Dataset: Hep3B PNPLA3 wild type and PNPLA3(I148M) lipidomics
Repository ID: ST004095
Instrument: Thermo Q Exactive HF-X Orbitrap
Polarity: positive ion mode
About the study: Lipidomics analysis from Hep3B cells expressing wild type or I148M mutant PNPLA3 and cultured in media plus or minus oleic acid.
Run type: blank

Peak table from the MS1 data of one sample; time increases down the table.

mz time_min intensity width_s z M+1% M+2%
675.623 11.35 1.1e5 29 - - -
496.385 11.35 1.0e5 56 - - -
558.447 11.35 9.2e4 25 - - -
441.329 11.35 8.8e4 5 - - -
272.948 11.37 1.2e5 48 - - -
821.602 11.38 1.2e5 101 - - -
726.611 11.38 8.6e4 20 - - -
420.318 11.38 8.1e4 5 - - -
214.308 11.40 1.4e5 5 - - -
252.909 11.40 1.1e5 45 - - -
371.227 11.40 1.1e5 33 - - -
274.283 11.40 8.1e4 26 - - -
744.672 11.41 1.5e5 10 - - -
760.667 11.41 1.4e5 38 - - -
348.202 11.41 1.1e5 52 - - -
692.636 11.41 1.0e5 10 - - -
487.360 11.41 8.9e4 8 - - -
744.642 11.41 8.0e4 6 - - -
256.154 11.41 7.6e4 20 - - -
209.117 11.41 7.6e4 17 - - -
721.621 11.43 1.4e5 22 - - -
549.481 11.43 1.4e5 90 - - -
313.236 11.43 1.3e5 110 - - -
760.527 11.43 1.1e5 19 - - -
679.669 11.43 1.1e5 25 - - -
261.066 11.43 8.9e4 14 - - -
372.347 11.43 8.4e4 9 - - -
703.413 11.44 2.0e5 22 1 42 -
214.304 11.44 1.8e5 15 - - -
1371.952 11.44 1.6e5 16 - - -
766.552 11.44 1.5e5 19 - - -
1347.882 11.44 1.4e5 21 - - -
339.345 11.44 1.3e5 72 - - -
718.530 11.44 1.0e5 6 - - -
425.366 11.44 9.7e4 36 - - -
241.216 11.44 7.8e4 4 - - -
751.633 11.46 9.8e4 49 - - -
283.283 11.46 8.2e4 16 - - -
232.154 11.47 1.7e5 121 - - -
710.489 11.47 1.3e5 20 1 54 -
751.523 11.47 1.2e5 28 - - -
668.450 11.47 1.1e5 8 - - -
218.139 11.47 1.0e5 128 - - -
207.159 11.47 9.8e4 16 - - -
686.662 11.47 8.7e4 15 - - -
711.523 11.47 8.2e4 15 - - -
255.158 11.47 8.1e4 36 - - -
681.519 11.47 7.9e4 14 - - -
271.190 11.47 7.6e4 5 - - -
660.488 11.47 7.6e4 4 - - -
664.608 11.49 1.9e5 25 - - -
730.524 11.49 1.2e5 16 - - -
253.180 11.49 1.1e5 47 - - -
309.227 11.49 1.1e5 183 - - -
484.411 11.49 9.6e4 46 - - -
533.540 11.49 8.2e4 53 - - -
325.272 11.49 8.2e4 38 - - -
267.158 11.49 8.1e4 12 - - -
674.532 11.49 7.9e4 15 - - -
604.384 11.50 1.6e5 120 - - -
1369.938 11.50 1.5e5 18 - - -
750.522 11.50 1.4e5 25 - - -
688.446 11.50 1.1e5 20 - - -
745.502 11.50 1.0e5 19 - - -
725.654 11.50 8.9e4 78 - - -
835.524 11.52 1.4e5 21 1 55 -
321.240 11.52 1.0e5 11 - - -
255.232 11.52 9.1e4 9 - - -
1370.052 11.52 8.7e4 19 - - -
210.112 11.52 8.0e4 9 - - -
683.490 11.53 2.0e5 19 - - -
738.549 11.55 1.7e5 22 - - -
567.491 11.55 1.7e5 39 - - -
692.636 11.55 7.9e4 13 - - -
778.552 11.56 1.6e5 19 1 53 -
1348.886 11.56 1.3e5 16 - - -
747.525 11.56 1.1e5 28 - - -
922.667 11.56 9.8e4 11 - - -
252.180 11.56 9.5e4 19 - - -
300.253 11.56 8.1e4 12 - - -
671.663 11.56 7.6e4 6 - - -
210.978 11.58 1.2e5 19 - - -
319.225 11.58 7.8e4 5 - - -
551.328 11.59 1.4e5 20 - - -
305.157 11.59 1.2e5 76 - - -
281.173 11.59 1.0e5 140 - - -
399.308 11.59 1.0e5 138 - - -
879.644 11.59 9.8e4 15 - - -
413.324 11.59 9.5e4 36 - - -
558.422 11.59 9.2e4 17 - - -
287.147 11.59 8.1e4 17 - - -
695.548 11.59 7.8e4 11 - - -
752.536 11.61 1.5e5 14 - - -
782.547 11.61 1.3e5 19 - - -
241.180 11.61 1.1e5 98 - - -
325.272 11.61 1.0e5 54 - - -
682.598 11.61 1.0e5 35 - - -
794.612 11.61 9.2e4 24 - - -
233.153 11.61 9.1e4 56 - - -
748.537 11.62 9.2e4 15 - - -
354.285 11.62 8.9e4 70 - - -
796.564 11.62 8.2e4 16 - - -
214.308 11.64 2.0e5 14 - - -
718.164 11.64 1.4e5 18 - - -
299.221 11.64 9.5e4 14 - - -
648.647 11.64 9.1e4 7 - - -
294.242 11.64 8.8e4 35 - - -
684.661 11.64 8.7e4 58 - - -
283.263 11.64 8.6e4 40 - - -
265.132 11.64 7.9e4 27 - - -
270.243 11.65 9.7e4 33 - - -
311.294 11.65 8.3e4 33 - - -
227.128 11.65 7.8e4 13 - - -
660.488 11.67 8.6e4 24 - - -
542.453 11.67 8.5e4 11 - - -
335.220 11.69 8.1e4 54 - - -
744.642 11.70 9.1e4 27 - - -
221.154 11.72 1.1e5 90 - - -
710.615 11.72 9.4e4 15 - - -
255.158 11.72 9.2e4 12 - - -
720.162 11.75 1.1e5 20 - - -
291.272 11.75 9.3e4 28 - - -
231.120 11.75 8.2e4 44 - - -
609.340 11.75 7.9e4 13 - - -
562.540 11.76 1.7e5 27 - - -
719.613 11.76 8.4e4 25 - - -
214.312 11.78 1.5e5 33 - - -
372.347 11.78 9.1e4 41 - - -
229.674 11.78 8.2e4 6 - - -
437.435 11.78 7.9e4 24 - - -
463.341 11.78 7.8e4 8 - - -
224.186 11.78 7.7e4 30 - - -
362.926 11.78 7.6e4 9 - - -
477.478 11.79 1.5e5 125 - - -
247.246 11.79 9.2e4 33 - - -
719.164 11.79 9.0e4 15 - - -
271.190 11.79 8.7e4 21 - - -
736.640 11.81 1.2e5 12 - - -
801.726 11.81 8.5e4 17 - - -
542.452 11.81 7.8e4 7 - - -
259.205 11.82 8.0e4 13 - - -
693.687 11.84 1.1e5 21 - - -
210.112 11.84 9.1e4 33 - - -
468.477 11.84 7.7e4 11 - - -
692.636 11.84 7.6e4 7 - - -
451.451 11.85 1.2e5 51 - - -
448.337 11.88 1.3e5 71 - - -
492.365 11.90 1.1e5 31 - - -
311.294 11.90 8.4e4 17 - - -
377.303 11.90 8.0e4 5 - - -
420.318 11.91 7.9e4 28 - - -
288.180 11.91 7.7e4 14 - - -
609.340 11.93 9.4e4 15 - - -
207.159 11.93 9.3e4 61 - - -
487.360 11.93 8.7e4 20 - - -
722.651 11.93 8.2e4 12 - - -
528.411 11.93 8.1e4 23 - - -
274.165 11.93 7.7e4 28 - - -
344.316 11.94 9.0e4 12 - - -
1101.318 11.96 1.5e5 6 1 63 -
1099.318 11.96 1.2e5 5 1 104 -
586.452 11.96 1.2e5 144 - - -
227.128 11.96 7.7e4 18 - - -
831.774 11.97 7.9e4 44 - - -
533.540 12.02 1.1e5 9 - - -
386.327 12.02 7.6e4 15 - - -
751.634 12.03 1.0e5 20 - - -
239.128 12.03 7.6e4 7 - - -
674.504 12.06 1.1e5 88 - - -
228.159 12.06 7.8e4 10 - - -
200.096 12.09 8.0e4 19 - - -
371.227 12.11 1.1e5 9 - - -
470.852 12.11 8.9e4 12 - - -
630.505 12.12 1.0e5 40 - - -
256.154 12.12 8.5e4 34 - - -
719.610 12.12 8.4e4 17 - - -
675.623 12.12 8.1e4 11 - - -
333.300 12.12 7.9e4 11 - - -
211.169 12.14 9.1e4 50 - - -
261.066 12.14 7.9e4 25 - - -
748.571 12.14 7.8e4 34 - - -
638.606 12.15 1.5e5 9 - - -
425.366 12.15 1.1e5 26 - - -
252.909 12.15 8.9e4 30 - - -
563.467 12.15 8.7e4 12 - - -
299.258 12.15 8.5e4 63 - - -
815.779 12.15 8.2e4 44 - - -
288.180 12.18 8.9e4 7 - - -
441.330 12.18 8.8e4 12 - - -
684.661 12.18 8.4e4 13 - - -
786.744 12.20 9.1e4 24 - - -
447.344 12.20 8.4e4 15 - - -
732.690 12.22 1.7e5 15 - - -
300.253 12.22 8.2e4 14 - - -
848.271 12.22 7.9e4 6 - - -
309.168 12.22 7.6e4 5 - - -
751.609 12.24 1.6e5 12 1 53 -
214.315 12.24 1.4e5 26 - - -
374.302 12.24 1.0e5 90 - - -
787.709 12.24 9.7e4 13 - - -
